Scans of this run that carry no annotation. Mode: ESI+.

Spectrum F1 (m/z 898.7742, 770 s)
m/e | rel. int.
575.505 | 1
577.517 | 3
599.501 | 10
601.516 | 14
603.533 | 3
625.518 | 2
811.599 | 2
881.758 | 7
898.771 | 100

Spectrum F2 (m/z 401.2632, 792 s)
m/e | rel. int.
59.062 | 7
88.113 | 100
89.117 | 30
271.154 | 7
272.008 | 7
272.157 | 12
280.924 | 8
316.187 | 5
340.955 | 5
340.993 | 25
341.094 | 52
341.167 | 6
383.325 | 10
384.279 | 19

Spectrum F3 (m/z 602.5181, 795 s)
m/e | rel. int.
88.113 | 42
89.062 | 1
102.128 | 1
212.117 | 8
416.267 | 3
417.257 | 2
507.149 | 2
525.219 | 3
537.236 | 1
585.469 | 2
602.517 | 100

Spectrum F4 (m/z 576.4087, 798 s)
m/e | rel. int.
88.113 | 2
102.129 | 7
133.090 | 3
165.090 | 2
177.121 | 2
221.135 | 2
233.190 | 2
277.212 | 6
413.286 | 4
414.273 | 2
447.256 | 3
516.221 | 2
559.382 | 23
576.411 | 100

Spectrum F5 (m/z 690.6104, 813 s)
m/e | rel. int.
147.116 | 2
161.132 | 2
243.214 | 2
369.352 | 100
673.483 | 4
673.534 | 2
673.596 | 2
690.616 | 31

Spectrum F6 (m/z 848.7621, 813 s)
m/e | rel. int.
184.074 | 2
549.485 | 29
551.501 | 21
575.502 | 50
577.516 | 16
603.534 | 8
761.582 | 4
831.737 | 1
848.763 | 100

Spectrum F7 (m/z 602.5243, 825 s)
m/e | rel. int.
88.113 | 100
102.128 | 5
133.083 | 3
212.119 | 21
416.240 | 3
417.262 | 7
441.382 | 3
525.208 | 4
537.241 | 3
537.264 | 3
542.221 | 3

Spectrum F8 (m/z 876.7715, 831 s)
m/e | rel. int.
575.501 | 5
576.503 | 4
577.515 | 100
578.520 | 4
579.527 | 8
602.519 | 5
603.531 | 60
859.772 | 5

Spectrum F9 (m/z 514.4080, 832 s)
m/e | rel. int.
88.114 | 61
289.974 | 4
371.153 | 4
394.038 | 5
413.263 | 41
427.258 | 3
429.268 | 3
436.117 | 3
454.169 | 4
479.446 | 3
496.232 | 3
496.424 | 7
497.379 | 4
514.409 | 100

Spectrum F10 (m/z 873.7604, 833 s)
m/e | rel. int.
184.074 | 3
573.486 | 3
574.490 | 4
575.503 | 11
576.506 | 20
577.517 | 2
578.517 | 2
599.500 | 7
600.504 | 13
602.523 | 2
786.599 | 21
838.728 | 2
856.746 | 9
873.768 | 100

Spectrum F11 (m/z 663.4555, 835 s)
m/e | rel. int.
88.112 | 1
102.128 | 3
383.138 | 3
413.260 | 1
439.193 | 1
439.206 | 5
495.262 | 26
526.894 | 1
551.330 | 20
562.398 | 11
576.417 | 15
603.245 | 1
607.390 | 30
663.452 | 100

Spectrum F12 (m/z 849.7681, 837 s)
m/e | rel. int.
184.073 | 2
549.488 | 8
550.488 | 15
551.507 | 3
552.504 | 7
575.501 | 12
576.507 | 23
577.518 | 5
578.520 | 7
603.548 | 2
604.539 | 3
762.594 | 2
764.577 | 1
849.771 | 100

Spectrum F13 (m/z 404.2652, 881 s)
m/e | rel. int.
88.114 | 52
102.128 | 17
240.005 | 3
281.049 | 8
283.907 | 3
297.078 | 10
321.224 | 7
343.937 | 12
343.973 | 19
359.985 | 11
369.269 | 10
369.302 | 6
387.274 | 5
404.261 | 100

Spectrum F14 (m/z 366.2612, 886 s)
m/e | rel. int.
88.113 | 50
201.046 | 12
223.107 | 2
279.093 | 100
366.262 | 14

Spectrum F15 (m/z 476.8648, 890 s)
m/e | rel. int.
86.097 | 49
88.112 | 100
102.129 | 18

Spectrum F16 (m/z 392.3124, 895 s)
m/e | rel. int.
57.073 | 2
71.087 | 3
113.133 | 2
121.029 | 2
149.023 | 100
150.027 | 51
167.034 | 11
168.037 | 6
279.159 | 3
280.162 | 7

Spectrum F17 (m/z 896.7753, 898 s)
m/e | rel. int.
575.493 | 15
575.515 | 16
577.527 | 10
597.489 | 33
599.499 | 100
601.520 | 30
623.497 | 13
752.535 | 12
780.547 | 10
809.571 | 11
811.617 | 36
836.526 | 12
838.689 | 17
879.745 | 36

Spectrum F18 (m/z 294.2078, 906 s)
m/e | rel. int.
88.113 | 19
102.128 | 23
113.952 | 39
130.979 | 15
131.960 | 35
161.096 | 63
165.054 | 13
174.006 | 38
203.107 | 33
221.118 | 79
234.055 | 35
235.170 | 15
277.179 | 46
294.210 | 100

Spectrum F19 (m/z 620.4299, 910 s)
m/e | rel. int.
177.113 | 3
230.256 | 2
233.188 | 3
277.216 | 3
491.277 | 2
525.220 | 12
533.344 | 4
537.253 | 3
538.407 | 2
555.264 | 3
560.131 | 2
585.327 | 3
603.410 | 18
620.435 | 100

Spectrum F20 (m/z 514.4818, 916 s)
m/e | rel. int.
88.114 | 100
102.129 | 7
116.145 | 3
301.143 | 3
328.194 | 4
329.198 | 4
413.264 | 81
497.392 | 9
514.484 | 74

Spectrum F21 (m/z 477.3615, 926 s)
m/e | rel. int.
59.063 | 27
88.114 | 30
102.134 | 11
105.029 | 5
296.901 | 12
297.200 | 6
345.091 | 39
356.951 | 38
356.982 | 19
398.960 | 17
398.998 | 10
416.983 | 31
417.018 | 14
477.357 | 100

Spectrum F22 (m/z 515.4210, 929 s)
m/e | rel. int.
55.021 | 2
88.113 | 15
89.007 | 2
89.117 | 2
102.129 | 8
115.021 | 3
125.106 | 2
143.016 | 15
329.216 | 18
413.263 | 4
414.271 | 6
437.212 | 4
455.225 | 12
515.417 | 100

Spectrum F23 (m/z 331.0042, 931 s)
m/e | rel. int.
91.057 | 25
98.985 | 91
149.020 | 17
149.027 | 18
150.027 | 29
174.994 | 20
176.990 | 35
211.029 | 13
252.995 | 33
254.995 | 26
262.980 | 31
271.101 | 22
314.145 | 70
331.002 | 100

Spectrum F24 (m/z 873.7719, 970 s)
m/e | rel. int.
184.072 | 2
573.487 | 2
574.487 | 4
575.500 | 8
576.506 | 16
577.530 | 1
578.521 | 2
599.501 | 4
600.503 | 11
602.518 | 3
758.565 | 1
786.603 | 21
856.743 | 8
873.769 | 100

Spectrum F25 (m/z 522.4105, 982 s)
m/e | rel. int.
86.098 | 4
88.113 | 4
102.128 | 2
132.138 | 100
163.059 | 2
184.071 | 2
325.112 | 4
372.972 | 4
522.414 | 18

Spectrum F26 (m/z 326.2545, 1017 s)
m/e | rel. int.
59.052 | 5
88.113 | 100
89.116 | 5
102.129 | 6
107.967 | 9
181.015 | 4
223.978 | 4
239.145 | 5
243.163 | 4
243.187 | 4
265.956 | 27
265.991 | 8
309.168 | 9
309.223 | 26

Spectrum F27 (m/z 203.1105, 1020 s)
m/e | rel. int.
60.047 | 5
82.999 | 100
101.009 | 70
101.951 | 39
102.092 | 19
102.129 | 31
111.006 | 5
142.975 | 9
143.017 | 13
143.033 | 13
143.055 | 84
161.093 | 5
162.005 | 10
203.112 | 35

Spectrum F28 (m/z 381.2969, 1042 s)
m/e | rel. int.
88.114 | 12
102.128 | 14
103.132 | 7
238.160 | 3
259.938 | 3
260.957 | 27
280.098 | 10
320.932 | 5
320.950 | 6
321.011 | 4
321.097 | 6
321.138 | 3
321.204 | 4
381.297 | 100

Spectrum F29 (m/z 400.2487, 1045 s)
m/e | rel. int.
88.113 | 100
102.129 | 4
121.064 | 2
165.093 | 2
257.971 | 2
271.155 | 19
338.966 | 2
339.943 | 3
339.971 | 10
383.280 | 23
400.249 | 57

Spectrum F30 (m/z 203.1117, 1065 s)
m/e | rel. int.
82.999 | 100
101.009 | 79
101.950 | 18
102.089 | 2
102.128 | 6
111.005 | 2
142.975 | 3
143.018 | 18
143.055 | 84
161.066 | 4
161.968 | 4
203.112 | 37

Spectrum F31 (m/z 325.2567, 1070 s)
m/e | rel. int.
84.083 | 6
88.113 | 100
127.087 | 4
181.060 | 4
208.166 | 8
220.972 | 7
220.994 | 4
223.105 | 9
238.155 | 18
242.150 | 7
242.190 | 8
283.179 | 6
306.888 | 6
308.260 | 6

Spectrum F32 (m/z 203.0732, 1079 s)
m/e | rel. int.
83.000 | 100
101.010 | 70
101.952 | 3
102.095 | 3
125.027 | 3
143.020 | 17
143.055 | 80
144.028 | 4
161.065 | 7
161.969 | 3
162.004 | 3
185.078 | 3
186.113 | 4
203.075 | 15

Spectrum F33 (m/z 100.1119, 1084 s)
m/e | rel. int.
53.041 | 3
55.058 | 100
83.088 | 75
100.115 | 79

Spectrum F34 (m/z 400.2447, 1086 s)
m/e | rel. int.
88.114 | 100
165.091 | 10
215.954 | 3
217.972 | 4
256.964 | 14
257.966 | 13
271.156 | 46
277.967 | 4
300.157 | 4
338.964 | 8
339.973 | 33
358.953 | 4
383.278 | 41
400.244 | 57

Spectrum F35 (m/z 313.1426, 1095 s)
m/e | rel. int.
91.056 | 78
121.031 | 3
149.023 | 100
183.115 | 2
184.104 | 3
205.085 | 24
239.068 | 5
270.903 | 3
296.192 | 11
313.144 | 60

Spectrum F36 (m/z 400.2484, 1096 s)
m/e | rel. int.
74.097 | 4
88.081 | 4
88.113 | 100
121.064 | 7
165.092 | 8
256.962 | 13
257.967 | 16
271.156 | 46
279.930 | 3
338.966 | 14
339.970 | 36
358.951 | 8
383.281 | 43
400.252 | 48

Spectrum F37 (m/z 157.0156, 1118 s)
m/e | rel. int.
54.988 | 23
56.967 | 5
71.952 | 7
73.043 | 4
96.995 | 8
97.036 | 4
97.065 | 4
97.080 | 6
98.977 | 100
99.011 | 6
99.090 | 4
115.086 | 12
138.959 | 14
157.015 | 17

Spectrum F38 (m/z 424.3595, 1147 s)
m/e | rel. int.
88.113 | 9
89.061 | 9
133.086 | 17
214.988 | 9
215.994 | 8
239.147 | 74
256.964 | 5
259.971 | 11
262.982 | 4
322.991 | 6
337.215 | 4
407.324 | 9
407.341 | 20
424.357 | 100

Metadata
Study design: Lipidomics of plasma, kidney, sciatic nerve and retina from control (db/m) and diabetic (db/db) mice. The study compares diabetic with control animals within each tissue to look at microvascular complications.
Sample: run type: pooled QC
Title: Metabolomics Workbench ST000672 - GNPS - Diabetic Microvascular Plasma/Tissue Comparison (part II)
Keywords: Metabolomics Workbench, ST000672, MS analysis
